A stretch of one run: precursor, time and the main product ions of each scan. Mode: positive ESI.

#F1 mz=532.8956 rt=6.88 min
99.080 -- 9 | 108.088 -- 22 | 117.090 -- 100 | 118.095 -- 13 | 131.079 -- 7 | 135.110 -- 9
137.112 -- 17 | 146.094 -- 8 | 146.115 -- 23 | 157.119 -- 12 | 157.138 -- 8 | 175.133 -- 85
176.140 -- 16 | 178.027 -- 7 | 204.158 -- 28 | 221.154 -- 12 | 224.153 -- 9 | 233.144 -- 9
233.174 -- 55 | 291.213 -- 24 | 295.229 -- 8 | 359.286 -- 10 | 359.780 -- 26 | 361.774 -- 11
368.294 -- 32 | 368.781 -- 9 | 369.786 -- 9 | 436.303 -- 8 | 475.309 -- 19 | 502.416 -- 8
510.397 -- 8 | 515.426 -- 28 | 515.925 -- 41 | 516.433 -- 26 | 530.372 -- 8 | 531.324 -- 12

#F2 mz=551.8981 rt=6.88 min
87.064 -- 42 | 99.071 -- 34 | 117.073 -- 31 | 117.089 -- 100 | 157.088 -- 44 | 157.105 -- 39
174.091 -- 45 | 175.130 -- 43 | 184.963 -- 48 | 212.958 -- 32 | 215.143 -- 45 | 221.130 -- 39
223.061 -- 33 | 230.988 -- 36 | 233.131 -- 32 | 252.152 -- 31 | 263.116 -- 30 | 303.118 -- 38
309.703 -- 40 | 345.236 -- 32 | 345.945 -- 34 | 348.053 -- 39 | 364.305 -- 38 | 396.098 -- 35
456.325 -- 38 | 515.231 -- 35 | 525.269 -- 39 | 549.308 -- 48 | 549.349 -- 59 | 549.383 -- 32

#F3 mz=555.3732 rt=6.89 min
95.020 -- 23 | 109.100 -- 22 | 117.091 -- 44 | 123.118 -- 22 | 167.055 -- 31 | 171.012 -- 32
186.123 -- 27 | 197.014 -- 22 | 257.145 -- 28 | 261.161 -- 24 | 265.189 -- 22 | 302.013 -- 30
329.194 -- 29 | 354.330 -- 25 | 367.320 -- 22 | 369.322 -- 24 | 370.342 -- 24 | 378.268 -- 26
398.264 -- 23 | 407.286 -- 32 | 411.806 -- 26 | 446.050 -- 22 | 524.590 -- 23 | 545.666 -- 22
546.543 -- 35 | 547.081 -- 34 | 550.632 -- 24 | 551.644 -- 24 | 552.362 -- 40 | 552.623 -- 41
553.294 -- 30 | 553.360 -- 100 | 553.500 -- 60

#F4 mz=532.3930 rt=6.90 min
99.080 -- 13 | 101.096 -- 12 | 115.077 -- 16 | 117.091 -- 100 | 118.089 -- 8 | 125.134 -- 7
135.105 -- 14 | 146.111 -- 11 | 175.134 -- 83 | 188.148 -- 6 | 193.989 -- 6 | 203.145 -- 9
204.154 -- 23 | 212.838 -- 7 | 215.757 -- 7 | 233.142 -- 6 | 233.177 -- 27 | 234.179 -- 9
250.140 -- 7 | 279.219 -- 9 | 291.206 -- 11 | 345.168 -- 8 | 349.263 -- 7 | 359.282 -- 12
366.275 -- 13 | 368.288 -- 21 | 368.768 -- 8 | 369.292 -- 6 | 408.262 -- 7 | 414.720 -- 9
465.239 -- 9 | 515.425 -- 17 | 515.888 -- 7 | 529.378 -- 9 | 530.381 -- 7 | 532.388 -- 10

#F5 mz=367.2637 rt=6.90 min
83.090 -- 2 | 111.068 -- 2 | 111.086 -- 2 | 117.065 -- 1 | 123.120 -- 1 | 138.135 -- 2
142.946 -- 2 | 150.981 -- 2 | 155.051 -- 2 | 180.808 -- 1 | 197.064 -- 6 | 198.065 -- 2
200.132 -- 1 | 203.050 -- 1 | 211.060 -- 1 | 212.157 -- 2 | 221.155 -- 2 | 233.143 -- 1
264.782 -- 2 | 267.192 -- 1 | 273.143 -- 2 | 289.102 -- 1 | 307.259 -- 1 | 317.204 -- 2
324.332 -- 3 | 325.271 -- 1 | 331.302 -- 2 | 331.369 -- 2 | 336.288 -- 2 | 338.330 -- 2
349.323 -- 1 | 358.000 -- 2 | 359.283 -- 3 | 365.134 -- 2 | 365.195 -- 1 | 367.264 -- 100

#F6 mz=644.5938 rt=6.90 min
93.035 -- 2 | 121.014 -- 5 | 122.012 -- 4 | 137.011 -- 17 | 138.011 -- 3 | 139.022 -- 3
153.004 -- 27 | 155.021 -- 27 | 171.015 -- 100 | 172.016 -- 8 | 173.014 -- 9 | 187.940 -- 3
207.007 -- 4 | 238.221 -- 3 | 298.944 -- 4 | 313.164 -- 3 | 317.076 -- 2 | 357.248 -- 3
360.259 -- 3 | 367.259 -- 5 | 368.789 -- 3 | 391.306 -- 27 | 392.308 -- 25 | 393.307 -- 3
407.305 -- 15 | 408.301 -- 5 | 409.304 -- 4 | 423.737 -- 2 | 478.745 -- 3 | 508.504 -- 2
583.406 -- 2 | 625.372 -- 3 | 628.471 -- 3 | 634.717 -- 3 | 641.558 -- 10 | 644.591 -- 32

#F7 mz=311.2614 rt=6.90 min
77.003 -- 3 | 97.102 -- 4 | 113.135 -- 7 | 174.907 -- 6 | 253.154 -- 5 | 255.125 -- 3
257.149 -- 5 | 257.221 -- 5 | 271.126 -- 3 | 273.249 -- 5 | 275.229 -- 5 | 286.304 -- 6
287.121 -- 5 | 289.006 -- 6 | 289.254 -- 3 | 291.200 -- 5 | 293.229 -- 4 | 294.292 -- 4
309.236 -- 4 | 309.293 -- 9 | 311.258 -- 100

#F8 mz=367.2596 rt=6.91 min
99.110 -- 1 | 136.037 -- 1 | 150.071 -- 2 | 179.132 -- 2 | 185.102 -- 1 | 197.065 -- 1
206.006 -- 1 | 211.159 -- 2 | 217.137 -- 2 | 240.161 -- 1 | 250.054 -- 1 | 250.109 -- 2
259.247 -- 1 | 265.212 -- 1 | 273.232 -- 1 | 277.191 -- 2 | 294.285 -- 1 | 310.132 -- 1
321.277 -- 1 | 323.239 -- 1 | 324.316 -- 1 | 327.193 -- 1 | 331.165 -- 1 | 333.124 -- 1
333.215 -- 1 | 335.751 -- 2 | 336.717 -- 1 | 336.769 -- 2 | 345.280 -- 1 | 350.281 -- 1
359.286 -- 1 | 365.101 -- 1 | 365.135 -- 3 | 365.189 -- 1 | 365.260 -- 2 | 367.264 -- 100

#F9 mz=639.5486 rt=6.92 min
83.082 -- 14 | 89.058 -- 6 | 121.013 -- 15 | 135.052 -- 8 | 137.008 -- 38 | 153.005 -- 64
154.001 -- 9 | 154.949 -- 10 | 155.019 -- 48 | 156.016 -- 8 | 158.998 -- 10 | 171.014 -- 100
172.013 -- 13 | 173.016 -- 7 | 179.055 -- 7 | 184.123 -- 7 | 229.105 -- 7 | 238.140 -- 7
261.123 -- 8 | 265.280 -- 7 | 307.263 -- 10 | 327.266 -- 9 | 347.185 -- 7 | 350.153 -- 8
353.276 -- 7 | 355.258 -- 9 | 391.311 -- 65 | 407.299 -- 41 | 408.311 -- 9 | 512.208 -- 7
515.089 -- 7 | 578.261 -- 9 | 599.533 -- 8 | 636.047 -- 8 | 637.363 -- 14 | 637.390 -- 17

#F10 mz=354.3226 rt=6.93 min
75.025 -- 4 | 77.005 -- 10 | 79.021 -- 5 | 80.018 -- 1 | 83.086 -- 2 | 85.099 -- 2
93.035 -- 2 | 95.015 -- 18 | 97.101 -- 3 | 99.063 -- 2 | 101.041 -- 1 | 103.056 -- 2
111.062 -- 2 | 113.028 -- 5 | 117.072 -- 7 | 121.069 -- 2 | 125.135 -- 2 | 127.055 -- 1
129.077 -- 2 | 131.090 -- 14 | 132.088 -- 1 | 135.083 -- 4 | 147.083 -- 5 | 253.281 -- 3
295.284 -- 3 | 313.291 -- 22 | 314.294 -- 7 | 315.298 -- 2 | 331.304 -- 100 | 331.753 -- 2
332.306 -- 25 | 333.310 -- 7 | 349.315 -- 14 | 350.318 -- 4 | 351.341 -- 1 | 354.320 -- 58

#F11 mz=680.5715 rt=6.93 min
224.135 -- 13 | 233.147 -- 15 | 242.149 -- 20 | 299.060 -- 9 | 323.258 -- 11 | 337.106 -- 9
337.226 -- 12 | 349.239 -- 9 | 350.281 -- 11 | 351.268 -- 13 | 353.283 -- 100 | 354.291 -- 16
358.245 -- 9 | 359.209 -- 11 | 359.280 -- 35 | 359.780 -- 20 | 367.269 -- 28 | 368.288 -- 64
368.790 -- 49 | 369.281 -- 27 | 377.791 -- 11 | 395.297 -- 14 | 405.273 -- 9 | 514.963 -- 14
515.424 -- 75 | 515.661 -- 9 | 515.928 -- 51 | 516.425 -- 48 | 516.933 -- 9 | 517.919 -- 11
536.454 -- 16 | 538.521 -- 20 | 540.527 -- 9 | 677.420 -- 17 | 677.456 -- 11 | 678.404 -- 9

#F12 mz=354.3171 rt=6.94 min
75.025 -- 10 | 77.005 -- 10 | 79.019 -- 5 | 83.087 -- 2 | 85.101 -- 2 | 93.036 -- 5
95.016 -- 15 | 97.101 -- 3 | 107.052 -- 5 | 111.116 -- 2 | 113.025 -- 6 | 117.074 -- 14
121.069 -- 4 | 125.133 -- 2 | 131.088 -- 8 | 141.161 -- 2 | 144.089 -- 2 | 147.084 -- 7
149.101 -- 3 | 153.095 -- 2 | 161.107 -- 2 | 165.093 -- 2 | 253.289 -- 2 | 261.229 -- 2
313.294 -- 35 | 314.296 -- 4 | 321.010 -- 2 | 331.238 -- 2 | 331.304 -- 100 | 332.307 -- 28
333.303 -- 5 | 338.343 -- 2 | 349.315 -- 17 | 350.312 -- 5 | 352.317 -- 2 | 354.322 -- 60

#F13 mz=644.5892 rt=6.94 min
85.102 -- 4 | 89.059 -- 3 | 107.081 -- 4 | 121.013 -- 7 | 135.048 -- 5 | 136.053 -- 3
137.007 -- 5 | 139.011 -- 8 | 140.072 -- 5 | 153.006 -- 32 | 155.019 -- 35 | 157.022 -- 4
171.015 -- 100 | 172.016 -- 11 | 173.015 -- 15 | 189.027 -- 5 | 312.201 -- 3 | 318.902 -- 3
391.308 -- 35 | 392.311 -- 27 | 392.774 -- 3 | 393.308 -- 8 | 407.303 -- 11 | 408.333 -- 4
409.303 -- 4 | 465.814 -- 3 | 478.278 -- 3 | 478.925 -- 3 | 480.391 -- 3 | 529.351 -- 7
560.251 -- 3 | 623.573 -- 3 | 625.580 -- 7 | 641.562 -- 10 | 642.545 -- 5 | 644.593 -- 59

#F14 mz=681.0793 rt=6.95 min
121.015 -- 7 | 174.071 -- 7 | 175.147 -- 7 | 177.008 -- 7 | 186.133 -- 9 | 212.149 -- 20
221.148 -- 9 | 233.140 -- 7 | 331.218 -- 7 | 334.221 -- 11 | 337.104 -- 7 | 337.234 -- 15
338.237 -- 7 | 350.280 -- 14 | 353.280 -- 78 | 354.295 -- 14 | 359.284 -- 71 | 359.788 -- 10
360.269 -- 11 | 367.263 -- 7 | 368.291 -- 71 | 368.792 -- 15 | 369.291 -- 17 | 513.419 -- 7
515.371 -- 11 | 515.426 -- 100 | 515.928 -- 55 | 516.432 -- 34 | 516.929 -- 7 | 517.431 -- 8
538.526 -- 14 | 621.417 -- 8 | 678.477 -- 8 | 678.563 -- 7 | 679.384 -- 9 | 679.475 -- 17

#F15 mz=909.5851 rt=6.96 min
95.084 -- 9 | 155.931 -- 10 | 175.112 -- 8 | 317.076 -- 8 | 335.170 -- 10 | 338.984 -- 8
350.104 -- 12 | 377.245 -- 7 | 407.363 -- 11 | 423.319 -- 8 | 432.253 -- 9 | 441.274 -- 8
471.190 -- 7 | 493.290 -- 9 | 538.778 -- 8 | 541.315 -- 8 | 553.423 -- 9 | 568.538 -- 8
590.783 -- 10 | 623.497 -- 8 | 645.077 -- 8 | 715.233 -- 8 | 718.966 -- 10 | 779.875 -- 10
787.483 -- 10 | 791.427 -- 10 | 795.810 -- 9 | 829.571 -- 10 | 849.635 -- 7 | 863.414 -- 8
863.587 -- 14 | 905.271 -- 9 | 906.606 -- 13 | 907.505 -- 15 | 907.574 -- 10 | 909.578 -- 100

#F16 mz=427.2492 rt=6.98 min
95.085 -- 4 | 133.083 -- 4 | 167.103 -- 11 | 167.146 -- 4 | 168.134 -- 4 | 169.037 -- 6
189.017 -- 10 | 195.066 -- 9 | 197.079 -- 6 | 200.199 -- 5 | 217.031 -- 4 | 283.091 -- 4
298.972 -- 4 | 301.113 -- 4 | 301.142 -- 9 | 311.293 -- 18 | 315.120 -- 6 | 317.128 -- 5
329.184 -- 3 | 338.713 -- 8 | 346.173 -- 10 | 368.269 -- 4 | 371.164 -- 4 | 378.277 -- 5
383.138 -- 4 | 389.291 -- 4 | 397.306 -- 4 | 401.248 -- 15 | 407.290 -- 8 | 407.316 -- 6
409.396 -- 5 | 412.401 -- 5 | 420.996 -- 5 | 425.136 -- 5 | 425.289 -- 7 | 427.246 -- 100

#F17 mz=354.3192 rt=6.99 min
77.005 -- 10 | 79.021 -- 5 | 83.085 -- 7 | 89.041 -- 5 | 93.037 -- 9 | 95.015 -- 12
95.086 -- 4 | 96.015 -- 4 | 97.034 -- 4 | 97.098 -- 5 | 107.085 -- 3 | 113.027 -- 9
113.078 -- 4 | 117.074 -- 13 | 121.068 -- 4 | 128.104 -- 4 | 131.089 -- 17 | 147.083 -- 7
148.086 -- 5 | 149.099 -- 7 | 295.290 -- 4 | 313.293 -- 44 | 314.293 -- 10 | 315.279 -- 4
321.323 -- 6 | 331.264 -- 11 | 331.304 -- 100 | 332.308 -- 37 | 333.308 -- 7 | 335.292 -- 4
338.343 -- 58 | 339.342 -- 4 | 349.272 -- 5 | 349.313 -- 18 | 350.320 -- 7 | 354.319 -- 68

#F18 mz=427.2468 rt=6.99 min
79.058 -- 6 | 82.052 -- 5 | 119.056 -- 4 | 137.018 -- 6 | 147.005 -- 4 | 167.057 -- 9
171.013 -- 4 | 171.034 -- 4 | 172.990 -- 4 | 189.005 -- 6 | 190.018 -- 3 | 211.047 -- 5
237.112 -- 4 | 277.143 -- 4 | 283.107 -- 5 | 301.111 -- 4 | 301.143 -- 4 | 302.299 -- 4
315.117 -- 9 | 324.337 -- 5 | 332.225 -- 5 | 336.346 -- 5 | 338.994 -- 5 | 340.223 -- 5
346.204 -- 5 | 347.238 -- 3 | 369.935 -- 7 | 386.222 -- 4 | 394.661 -- 8 | 397.206 -- 5
401.246 -- 4 | 405.364 -- 5 | 407.307 -- 8 | 410.355 -- 4 | 411.288 -- 5 | 427.247 -- 100

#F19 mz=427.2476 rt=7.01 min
82.942 -- 5 | 95.017 -- 5 | 96.087 -- 7 | 107.098 -- 5 | 135.047 -- 8 | 139.990 -- 8
143.013 -- 9 | 155.132 -- 7 | 171.012 -- 8 | 206.991 -- 6 | 243.232 -- 5 | 251.200 -- 11
260.138 -- 9 | 287.156 -- 5 | 303.009 -- 6 | 311.295 -- 11 | 312.280 -- 7 | 316.197 -- 6
320.955 -- 5 | 336.325 -- 6 | 341.314 -- 7 | 343.221 -- 6 | 355.224 -- 5 | 367.207 -- 5
384.229 -- 5 | 389.158 -- 8 | 395.289 -- 7 | 401.258 -- 5 | 402.279 -- 6 | 407.293 -- 7
425.307 -- 7 | 427.252 -- 100

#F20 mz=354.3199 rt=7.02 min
75.023 -- 5 | 77.003 -- 5 | 79.020 -- 4 | 93.035 -- 6 | 95.016 -- 17 | 96.023 -- 3
107.049 -- 5 | 109.100 -- 4 | 111.082 -- 2 | 111.115 -- 3 | 113.027 -- 4 | 117.074 -- 14
121.069 -- 3 | 125.064 -- 2 | 125.132 -- 3 | 127.090 -- 2 | 129.073 -- 3 | 131.089 -- 13
135.083 -- 6 | 147.083 -- 7 | 149.101 -- 5 | 159.125 -- 3 | 161.098 -- 2 | 303.310 -- 3
313.292 -- 26 | 314.294 -- 5 | 321.317 -- 5 | 331.264 -- 3 | 331.305 -- 100 | 332.304 -- 19
333.307 -- 5 | 338.343 -- 50 | 339.348 -- 5 | 349.316 -- 18 | 350.319 -- 4 | 354.322 -- 55

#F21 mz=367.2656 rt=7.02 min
89.059 -- 5 | 99.027 -- 3 | 113.057 -- 3 | 114.953 -- 4 | 118.033 -- 7 | 127.113 -- 3
136.045 -- 4 | 143.145 -- 3 | 147.113 -- 4 | 167.114 -- 4 | 182.143 -- 4 | 187.063 -- 2
191.144 -- 2 | 193.101 -- 4 | 207.102 -- 4 | 231.215 -- 4 | 237.147 -- 2 | 240.242 -- 4
242.140 -- 6 | 282.281 -- 3 | 289.264 -- 2 | 305.250 -- 4 | 308.060 -- 4 | 318.206 -- 3
321.092 -- 4 | 344.772 -- 5 | 350.233 -- 5 | 359.212 -- 2 | 359.278 -- 5 | 365.141 -- 9
365.269 -- 6 | 367.264 -- 100

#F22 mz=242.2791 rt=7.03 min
85.101 -- 69 | 124.119 -- 41 | 148.168 -- 82 | 159.008 -- 72 | 187.142 -- 85 | 188.121 -- 100
201.142 -- 62 | 205.879 -- 41 | 210.152 -- 95 | 215.151 -- 85 | 224.085 -- 64 | 236.057 -- 49

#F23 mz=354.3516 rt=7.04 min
75.025 -- 12 | 76.025 -- 3 | 77.005 -- 10 | 77.020 -- 2 | 83.083 -- 4 | 85.099 -- 2
93.037 -- 6 | 95.016 -- 18 | 96.014 -- 5 | 97.099 -- 2 | 99.063 -- 4 | 101.040 -- 2
107.052 -- 4 | 113.027 -- 3 | 113.077 -- 4 | 117.073 -- 19 | 131.088 -- 16 | 135.085 -- 4
135.117 -- 3 | 145.104 -- 4 | 147.085 -- 10 | 148.089 -- 3 | 149.098 -- 3 | 153.166 -- 2
165.098 -- 2 | 253.283 -- 2 | 295.283 -- 3 | 313.293 -- 33 | 314.299 -- 9 | 331.304 -- 100
332.305 -- 24 | 333.308 -- 3 | 338.344 -- 14 | 349.316 -- 20 | 350.321 -- 2 | 351.312 -- 2

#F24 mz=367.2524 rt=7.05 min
81.068 -- 41 | 122.034 -- 40 | 155.092 -- 41 | 163.149 -- 43 | 165.170 -- 38 | 183.098 -- 43
200.156 -- 48 | 205.063 -- 38 | 212.158 -- 100 | 212.992 -- 38 | 217.130 -- 34 | 218.127 -- 36
221.080 -- 47 | 230.194 -- 43 | 232.992 -- 40 | 247.965 -- 29 | 249.307 -- 60 | 299.205 -- 59
305.249 -- 47 | 307.085 -- 31 | 307.266 -- 50 | 326.249 -- 55 | 336.269 -- 67 | 342.287 -- 40
345.768 -- 41 | 365.141 -- 72 | 365.190 -- 64

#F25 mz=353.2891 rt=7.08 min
75.026 -- 4 | 77.005 -- 10 | 79.020 -- 6 | 95.015 -- 12 | 96.014 -- 2 | 103.058 -- 2
107.052 -- 3 | 110.935 -- 2 | 111.045 -- 2 | 113.023 -- 2 | 115.055 -- 2 | 117.073 -- 6
121.070 -- 5 | 131.052 -- 2 | 131.090 -- 11 | 132.087 -- 2 | 135.081 -- 4 | 139.150 -- 2
145.071 -- 4 | 147.086 -- 7 | 149.102 -- 5 | 161.103 -- 3 | 181.142 -- 2 | 214.153 -- 2
253.290 -- 2 | 268.223 -- 2 | 295.288 -- 3 | 299.960 -- 2 | 313.293 -- 31 | 314.294 -- 5
331.234 -- 2 | 331.304 -- 100 | 332.307 -- 19 | 333.295 -- 2 | 335.304 -- 2 | 349.316 -- 26

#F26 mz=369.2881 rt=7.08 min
109.102 -- 9 | 116.986 -- 7 | 118.036 -- 7 | 118.998 -- 7 | 135.114 -- 6 | 136.010 -- 5
137.054 -- 5 | 149.060 -- 6 | 150.980 -- 7 | 159.103 -- 5 | 182.143 -- 9 | 198.934 -- 7
224.139 -- 6 | 227.200 -- 8 | 249.271 -- 7 | 251.154 -- 9 | 256.305 -- 6 | 265.249 -- 8
276.239 -- 7 | 287.203 -- 5 | 313.305 -- 7 | 315.192 -- 5 | 324.327 -- 5 | 335.214 -- 8
350.271 -- 6 | 351.143 -- 6 | 358.019 -- 9 | 358.257 -- 9 | 359.268 -- 8 | 359.780 -- 15
367.267 -- 100 | 367.750 -- 6

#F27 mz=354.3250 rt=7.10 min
75.025 -- 11 | 77.005 -- 18 | 79.018 -- 3 | 85.046 -- 4 | 85.099 -- 3 | 93.036 -- 7
95.014 -- 19 | 97.100 -- 4 | 99.115 -- 3 | 107.053 -- 7 | 111.116 -- 4 | 113.025 -- 4
113.079 -- 4 | 117.073 -- 17 | 121.070 -- 5 | 125.064 -- 3 | 131.088 -- 14 | 135.083 -- 5
145.104 -- 6 | 146.109 -- 3 | 147.085 -- 10 | 148.088 -- 3 | 149.103 -- 7 | 153.092 -- 3
159.089 -- 3 | 283.246 -- 3 | 295.279 -- 5 | 313.291 -- 24 | 314.298 -- 5 | 331.243 -- 3
331.304 -- 100 | 332.307 -- 17 | 333.310 -- 4 | 349.316 -- 18 | 350.316 -- 5 | 354.322 -- 46

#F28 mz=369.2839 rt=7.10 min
75.025 -- 9 | 79.055 -- 10 | 89.041 -- 5 | 116.995 -- 12 | 150.976 -- 7 | 157.066 -- 15
163.148 -- 6 | 197.130 -- 11 | 200.151 -- 10 | 212.148 -- 10 | 221.152 -- 12 | 244.147 -- 7
247.119 -- 8 | 251.274 -- 6 | 263.047 -- 8 | 277.131 -- 9 | 313.283 -- 6 | 317.243 -- 8
319.100 -- 5 | 321.171 -- 7 | 327.740 -- 6 | 338.699 -- 10 | 339.231 -- 7 | 344.705 -- 7
350.284 -- 15 | 351.383 -- 6 | 352.319 -- 6 | 354.323 -- 6 | 355.070 -- 10 | 359.277 -- 33
359.432 -- 10 | 359.781 -- 16 | 367.144 -- 7 | 367.262 -- 100 | 367.359 -- 6 | 369.280 -- 85

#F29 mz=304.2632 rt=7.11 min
80.046 -- 5 | 133.103 -- 7 | 210.989 -- 4 | 242.143 -- 4 | 249.147 -- 3 | 266.286 -- 6
267.900 -- 4 | 286.215 -- 4 | 302.151 -- 4 | 304.261 -- 100

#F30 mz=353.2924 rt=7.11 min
75.026 -- 12 | 77.006 -- 3 | 78.006 -- 1 | 79.020 -- 5 | 93.035 -- 5 | 95.015 -- 15
97.099 -- 1 | 99.064 -- 4 | 103.058 -- 1 | 107.053 -- 3 | 113.031 -- 2 | 113.078 -- 1
117.072 -- 15 | 121.068 -- 3 | 131.089 -- 11 | 135.084 -- 4 | 145.106 -- 2 | 147.084 -- 6
148.087 -- 1 | 149.099 -- 4 | 165.090 -- 1 | 167.112 -- 2 | 167.179 -- 1 | 261.232 -- 1
285.264 -- 1 | 295.284 -- 5 | 313.294 -- 25 | 314.295 -- 7 | 331.197 -- 1 | 331.303 -- 100
332.307 -- 22 | 333.299 -- 2 | 345.321 -- 1 | 349.275 -- 1 | 349.315 -- 14 | 350.325 -- 2

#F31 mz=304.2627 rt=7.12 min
88.037 -- 11 | 107.086 -- 6 | 177.042 -- 8 | 182.165 -- 10 | 231.105 -- 13 | 266.272 -- 9
271.137 -- 11 | 277.089 -- 6 | 287.232 -- 7 | 302.132 -- 7 | 302.252 -- 7 | 302.314 -- 9
304.267 -- 100

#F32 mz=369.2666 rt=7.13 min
105.067 -- 7 | 118.963 -- 4 | 119.002 -- 4 | 124.088 -- 4 | 130.093 -- 4 | 133.100 -- 6
178.083 -- 9 | 197.095 -- 5 | 200.102 -- 8 | 212.148 -- 13 | 221.147 -- 7 | 223.050 -- 4
235.132 -- 4 | 237.111 -- 7 | 242.141 -- 10 | 253.052 -- 9 | 271.196 -- 6 | 312.278 -- 6
317.198 -- 6 | 324.242 -- 7 | 327.768 -- 16 | 329.241 -- 5 | 335.266 -- 7 | 335.889 -- 11
336.264 -- 4 | 336.759 -- 6 | 345.283 -- 7 | 349.308 -- 6 | 353.293 -- 5 | 359.282 -- 24
359.777 -- 6 | 361.036 -- 4 | 367.138 -- 4 | 367.216 -- 6 | 367.266 -- 100 | 369.271 -- 75

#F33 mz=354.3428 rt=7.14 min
75.025 -- 11 | 77.005 -- 14 | 78.003 -- 3 | 79.020 -- 8 | 93.036 -- 4 | 95.016 -- 19
97.100 -- 5 | 99.064 -- 8 | 107.052 -- 6 | 111.119 -- 3 | 113.025 -- 4 | 114.026 -- 2
117.072 -- 10 | 121.067 -- 8 | 127.090 -- 3 | 129.074 -- 5 | 131.089 -- 17 | 132.094 -- 2
135.084 -- 7 | 145.107 -- 2 | 147.084 -- 10 | 149.097 -- 5 | 159.083 -- 2 | 295.289 -- 4
296.282 -- 3 | 311.274 -- 2 | 313.245 -- 3 | 313.295 -- 23 | 314.301 -- 6 | 329.298 -- 2
331.242 -- 2 | 331.305 -- 100 | 332.308 -- 21 | 333.300 -- 4 | 349.319 -- 15 | 350.315 -- 3

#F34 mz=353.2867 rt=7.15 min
75.025 -- 7 | 77.004 -- 9 | 79.021 -- 3 | 89.041 -- 2 | 93.036 -- 6 | 95.015 -- 11
96.019 -- 1 | 99.061 -- 5 | 103.055 -- 2 | 107.053 -- 6 | 108.055 -- 2 | 109.100 -- 1
111.116 -- 2 | 113.026 -- 5 | 113.079 -- 2 | 117.071 -- 11 | 121.071 -- 2 | 131.056 -- 2
131.089 -- 11 | 132.090 -- 2 | 135.084 -- 7 | 147.086 -- 4 | 149.100 -- 4 | 163.114 -- 2
247.209 -- 2 | 275.245 -- 1 | 313.292 -- 26 | 314.296 -- 4 | 331.305 -- 100 | 332.306 -- 28
333.306 -- 2 | 342.826 -- 2 | 349.314 -- 17 | 350.312 -- 2 | 351.228 -- 2 | 351.408 -- 2

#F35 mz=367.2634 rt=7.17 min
98.986 -- 2 | 111.008 -- 3 | 116.976 -- 2 | 180.043 -- 2 | 184.132 -- 3 | 199.051 -- 2
201.120 -- 3 | 215.179 -- 2 | 219.138 -- 3 | 249.260 -- 1 | 259.132 -- 2 | 263.214 -- 2
289.195 -- 2 | 306.180 -- 2 | 308.267 -- 2 | 317.124 -- 2 | 324.243 -- 1 | 324.327 -- 2
327.208 -- 2 | 327.272 -- 2 | 329.196 -- 2 | 333.228 -- 2 | 335.268 -- 4 | 336.269 -- 3
338.897 -- 2 | 345.277 -- 5 | 347.147 -- 1 | 357.212 -- 2 | 363.367 -- 2 | 364.812 -- 2
365.127 -- 5 | 365.189 -- 3 | 365.275 -- 3 | 367.265 -- 100

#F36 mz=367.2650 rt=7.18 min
97.095 -- 1 | 123.118 -- 2 | 129.050 -- 1 | 185.131 -- 2 | 198.138 -- 1 | 209.128 -- 1
221.139 -- 1 | 243.090 -- 1 | 249.088 -- 2 | 255.146 -- 2 | 263.141 -- 1 | 297.108 -- 1
317.186 -- 1 | 321.762 -- 2 | 323.263 -- 1 | 324.333 -- 1 | 327.371 -- 1 | 335.266 -- 2
336.268 -- 1 | 336.780 -- 2 | 337.212 -- 1 | 344.271 -- 2 | 345.245 -- 2 | 345.277 -- 3
345.766 -- 3 | 349.193 -- 1 | 349.302 -- 1 | 354.306 -- 1 | 356.944 -- 2 | 359.286 -- 2
359.787 -- 1 | 364.408 -- 1 | 365.132 -- 2 | 365.194 -- 2 | 365.300 -- 2 | 367.267 -- 100

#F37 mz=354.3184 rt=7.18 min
75.025 -- 6 | 77.004 -- 10 | 79.021 -- 8 | 85.101 -- 4 | 93.039 -- 8 | 95.017 -- 17
95.083 -- 2 | 97.045 -- 2 | 99.062 -- 6 | 107.055 -- 4 | 111.118 -- 4 | 113.027 -- 4
117.073 -- 14 | 118.076 -- 2 | 127.095 -- 3 | 131.088 -- 11 | 135.086 -- 9 | 147.083 -- 7
149.102 -- 3 | 163.121 -- 2 | 167.113 -- 3 | 246.234 -- 2 | 253.283 -- 2 | 295.290 -- 3
303.271 -- 2 | 313.295 -- 26 | 314.297 -- 11 | 331.306 -- 100 | 332.261 -- 3 | 332.306 -- 21
333.305 -- 5 | 338.342 -- 2 | 349.312 -- 19 | 350.320 -- 6 | 351.310 -- 3 | 354.320 -- 56

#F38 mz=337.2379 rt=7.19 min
83.082 -- 5 | 91.054 -- 4 | 95.084 -- 3 | 117.073 -- 5 | 125.019 -- 5 | 149.129 -- 4
197.138 -- 6 | 229.106 -- 5 | 250.153 -- 6 | 259.133 -- 4 | 262.913 -- 6 | 268.278 -- 5
277.212 -- 5 | 320.310 -- 5 | 321.211 -- 5 | 322.280 -- 5 | 326.253 -- 5 | 332.227 -- 7
335.216 -- 6 | 335.241 -- 7 | 337.234 -- 100

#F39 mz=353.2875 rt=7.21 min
75.025 -- 11 | 77.005 -- 10 | 79.020 -- 4 | 93.036 -- 5 | 95.015 -- 24 | 96.014 -- 2
97.100 -- 3 | 99.064 -- 3 | 101.040 -- 2 | 107.052 -- 2 | 113.024 -- 3 | 117.073 -- 15
118.076 -- 2 | 121.069 -- 3 | 131.088 -- 12 | 132.088 -- 2 | 135.085 -- 7 | 141.164 -- 1
145.104 -- 4 | 147.083 -- 12 | 149.100 -- 5 | 153.097 -- 2 | 181.127 -- 3 | 253.291 -- 2
295.284 -- 6 | 296.281 -- 2 | 313.294 -- 23 | 314.300 -- 4 | 329.289 -- 2 | 331.304 -- 100
332.307 -- 23 | 333.301 -- 2 | 349.276 -- 2 | 349.314 -- 15 | 350.317 -- 6 | 353.285 -- 11

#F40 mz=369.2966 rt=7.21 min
82.945 -- 2 | 84.962 -- 2 | 116.994 -- 1 | 165.159 -- 1 | 197.077 -- 2 | 242.151 -- 2
245.104 -- 1 | 258.273 -- 2 | 271.254 -- 2 | 288.204 -- 2 | 289.199 -- 3 | 292.269 -- 2
301.182 -- 1 | 305.096 -- 1 | 307.116 -- 1 | 313.121 -- 1 | 340.150 -- 1 | 345.161 -- 3
350.283 -- 2 | 350.783 -- 2 | 355.065 -- 2 | 358.280 -- 2 | 359.293 -- 3 | 360.784 -- 2
364.735 -- 2 | 367.176 -- 1 | 367.260 -- 12 | 367.323 -- 1 | 369.297 -- 100

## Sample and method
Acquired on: impact
Run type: blank
Method: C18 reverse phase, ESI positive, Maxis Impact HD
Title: Malawi Legume Study
